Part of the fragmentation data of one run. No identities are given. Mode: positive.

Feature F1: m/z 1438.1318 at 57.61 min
<pre>
(478.5189, 1)
(718.5870, 100)
(719.6107, 77)
(720.6026, 66)
(721.3905, 2)
(732.6311, 19)
(733.6545, 11)
(734.6415, 9)
(803.7489, 1)
(804.7195, 1)
(842.6523, 1)
(901.6666, 9)
(902.6381, 6)
(903.7188, 4)
(1378.1721, 3)
(1379.1306, 4)
</pre>

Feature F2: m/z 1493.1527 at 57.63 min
<pre>
(718.6097, 84)
(719.6364, 18)
(720.6336, 7)
(721.7150, 8)
(722.6731, 4)
(732.6561, 19)
(733.6407, 5)
(744.6351, 17)
(745.6453, 10)
(746.6860, 13)
(747.6404, 12)
(748.6795, 14)
(749.6985, 3)
(758.6850, 2)
(760.6464, 6)
(761.6202, 3)
(770.7307, 6)
(771.6479, 7)
(772.6914, 7)
(774.6520, 100)
(775.6523, 23)
(786.7455, 3)
(788.6738, 15)
(789.6398, 4)
(901.6121, 4)
(957.6426, 8)
(1433.0538, 7)
(1434.1265, 3)
</pre>

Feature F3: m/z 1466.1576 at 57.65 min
<pre>
(718.6093, 6)
(719.6819, 12)
(720.6473, 94)
(721.6400, 100)
(722.6492, 27)
(732.6481, 1)
(733.7146, 1)
(734.6722, 12)
(735.7250, 11)
(736.6315, 4)
(744.6533, 51)
(745.6368, 70)
(746.6403, 41)
(747.6365, 10)
(748.6681, 6)
(758.6363, 8)
(759.6454, 14)
(760.6170, 5)
(761.6983, 1)
(830.6885, 1)
(903.8038, 6)
(904.7827, 4)
(905.7786, 2)
(927.7039, 6)
(928.7308, 10)
(929.8003, 4)
(1406.1608, 7)
(1407.1951, 7)
</pre>

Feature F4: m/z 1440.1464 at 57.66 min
<pre>
(718.6618, 27)
(719.6726, 31)
(720.6367, 100)
(721.6232, 47)
(722.6519, 7)
(732.7837, 5)
(733.6440, 7)
(734.7207, 14)
(735.6678, 6)
(736.7703, 1)
(901.6876, 3)
(902.7651, 5)
(903.7352, 7)
(904.7771, 2)
(1380.1862, 4)
(1381.2784, 3)
</pre>

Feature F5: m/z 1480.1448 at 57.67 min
<pre>
(718.6499, 51)
(719.6519, 53)
(720.6459, 88)
(721.6904, 27)
(722.6342, 4)
(732.6820, 8)
(733.6678, 13)
(734.6355, 23)
(735.6790, 18)
(744.7253, 8)
(745.7032, 11)
(746.6713, 5)
(758.6471, 24)
(759.7211, 32)
(760.6823, 100)
(761.6498, 59)
(762.6898, 8)
(772.8325, 3)
(773.7664, 5)
(774.7882, 15)
(775.7677, 7)
(901.9641, 3)
(903.9021, 4)
(942.7186, 3)
(943.7859, 16)
(944.7871, 8)
(1420.1218, 10)
(1421.2469, 6)
</pre>

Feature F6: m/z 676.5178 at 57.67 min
<pre>
(95.0843, 12)
(97.0999, 4)
(103.0741, 2)
(109.0997, 8)
(111.1153, 1)
(123.1151, 5)
(137.1304, 2)
(221.2228, 1)
(239.2332, 4)
(257.2437, 11)
(266.2803, 25)
(284.2902, 2)
(285.2372, 1)
(313.2691, 100)
(364.2562, 13)
</pre>

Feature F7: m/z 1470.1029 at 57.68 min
<pre>
(107.9076, 4)
(175.1454, 4)
(184.0705, 100)
(185.0734, 16)
(229.1602, 4)
(236.2467, 4)
(326.1738, 4)
(332.1437, 4)
(508.7218, 5)
(592.6419, 4)
(716.7173, 5)
(776.9175, 5)
(1263.1373, 6)
(1298.6084, 11)
(1403.4586, 4)
(1404.4729, 5)
</pre>

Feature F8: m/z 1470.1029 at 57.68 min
<pre>
(690.3663, 12)
(720.7344, 23)
(721.6631, 71)
(722.7050, 100)
(723.6470, 47)
(724.4049, 11)
(734.5784, 9)
(735.6248, 15)
(739.7051, 46)
(741.6056, 5)
(742.8372, 8)
(743.6783, 12)
(746.6893, 8)
(747.8018, 11)
(748.6682, 11)
(749.7567, 22)
(753.8480, 6)
(805.8511, 19)
(835.7941, 9)
(843.6869, 15)
(932.8038, 6)
(1041.4531, 6)
(1047.0344, 9)
(1110.4603, 12)
(1111.6666, 42)
(1112.3906, 25)
(1203.3738, 22)
(1442.4863, 19)
</pre>

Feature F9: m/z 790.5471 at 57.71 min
<pre>
(100.9230, 1)
(104.1061, 2)
(112.8730, 1)
(120.9643, 1)
(124.9979, 2)
(125.8401, 1)
(146.9797, 2)
(164.0059, 3)
(184.0703, 100)
(185.0740, 16)
(186.0746, 17)
(187.0786, 3)
(341.3032, 1)
(387.2867, 2)
(534.9029, 1)
(554.9700, 1)
(593.9811, 1)
(597.5914, 1)
(605.5438, 4)
(649.5079, 6)
(653.9852, 1)
(731.4941, 2)
</pre>

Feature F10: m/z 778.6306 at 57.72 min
<pre>
(101.9811, 3)
(109.1003, 4)
(121.0975, 3)
(124.9970, 6)
(146.9787, 4)
(184.0704, 100)
(185.0743, 32)
(186.0746, 34)
(187.0778, 8)
(292.3000, 4)
(322.2611, 2)
(322.2846, 2)
(322.7079, 3)
(328.8480, 3)
(338.0574, 3)
(343.3122, 2)
(363.0879, 2)
(363.4458, 3)
(389.3024, 5)
(390.3028, 2)
(515.6985, 3)
(528.5304, 3)
(566.5430, 3)
(654.4749, 3)
(668.0494, 3)
(760.5962, 3)
</pre>

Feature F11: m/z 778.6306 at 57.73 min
<pre>
(184.0463, 13)
(185.0069, 18)
(186.0615, 7)
(226.2256, 4)
(307.2553, 4)
(313.3740, 6)
(386.2927, 9)
(387.3529, 4)
(389.3518, 36)
(390.3667, 63)
(393.4100, 8)
(450.1666, 4)
(464.3867, 7)
(507.5623, 4)
(523.4789, 7)
(525.1206, 5)
(535.9833, 4)
(563.7106, 4)
(565.5060, 9)
(592.7850, 4)
(617.4212, 4)
(637.6524, 100)
(680.3151, 11)
(719.6332, 36)
(724.6989, 5)
(729.3184, 5)
(735.8026, 5)
(760.6912, 6)
</pre>

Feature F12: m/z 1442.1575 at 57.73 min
<pre>
(720.6279, 81)
(721.6548, 100)
(722.6526, 28)
(723.6186, 3)
(734.6241, 11)
(735.6755, 18)
(736.7913, 4)
(806.8323, 1)
(903.6451, 6)
(904.7860, 10)
(905.7574, 2)
(1382.1621, 4)
(1383.3979, 1)
</pre>

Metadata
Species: Homo sapiens
MS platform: LTQ Orbitrap Velos
Preparation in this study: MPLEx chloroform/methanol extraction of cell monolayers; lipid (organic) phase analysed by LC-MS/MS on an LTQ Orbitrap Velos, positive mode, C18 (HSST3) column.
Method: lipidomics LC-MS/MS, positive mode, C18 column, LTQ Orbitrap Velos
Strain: Calu-3
Treatment: pandemic H1N1 influenza virus (Cal04)
Time: 48 h
Extract: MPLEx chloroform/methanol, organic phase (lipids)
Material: cultured lung cells, lipid extract
Title: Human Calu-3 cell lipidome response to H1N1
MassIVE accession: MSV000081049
